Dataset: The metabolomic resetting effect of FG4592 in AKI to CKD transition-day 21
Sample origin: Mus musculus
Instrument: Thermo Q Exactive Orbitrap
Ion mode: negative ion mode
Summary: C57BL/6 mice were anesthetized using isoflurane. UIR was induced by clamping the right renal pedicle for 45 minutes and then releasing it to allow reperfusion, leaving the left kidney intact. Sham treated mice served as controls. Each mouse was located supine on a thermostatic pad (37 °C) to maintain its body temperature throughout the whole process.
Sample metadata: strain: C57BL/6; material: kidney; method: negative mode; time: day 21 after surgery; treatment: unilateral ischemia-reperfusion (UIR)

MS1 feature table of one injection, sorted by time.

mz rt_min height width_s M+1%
226.966 11.15 3.2e4 20 -
117.018 11.16 3.3e5 8 -
593.131 11.16 3.7e4 3 -
213.113 11.16 3.5e4 15 -
213.088 11.16 2.6e4 22 -
134.046 11.17 7.2e5 4 -
442.227 11.17 7.9e4 4 -
368.093 11.17 2.7e4 16 -
118.014 11.17 2.6e4 23 -
564.331 11.17 2.5e4 5 -
115.919 11.18 4.6e5 34 -
271.062 11.18 1.8e5 4 -
221.154 11.18 6.3e4 9 -
352.221 11.18 2.8e4 7 -
121.943 11.18 2.8e4 17 -
242.078 11.18 2.6e4 6 -
201.905 11.19 5.8e4 22 -
170.045 11.19 5.5e4 63 -
183.076 11.19 3.0e4 15 -
166.061 11.19 2.7e4 9 -
87.007 11.21 3.9e5 3 -
146.965 11.22 3.8e5 22 -
309.171 11.22 1.1e5 18 21
102.955 11.22 5.1e4 21 -
115.943 11.22 4.3e4 55 -
151.997 11.22 3.8e4 34 -
220.146 11.22 3.1e4 8 -
135.011 11.22 2.6e4 14 -
278.140 11.23 1.3e5 4 -
356.172 11.23 6.4e4 10 -
317.070 11.23 5.0e4 3 -
329.153 11.23 4.8e4 10 -
118.931 11.23 4.0e4 23 -
379.216 11.23 3.9e4 5 -
125.042 11.23 3.9e4 8 -
163.003 11.23 2.9e4 4 -
134.046 11.24 6.6e5 5 -
333.208 11.24 4.3e5 9 22
236.105 11.24 1.0e5 9 -
393.102 11.24 5.4e4 10 -
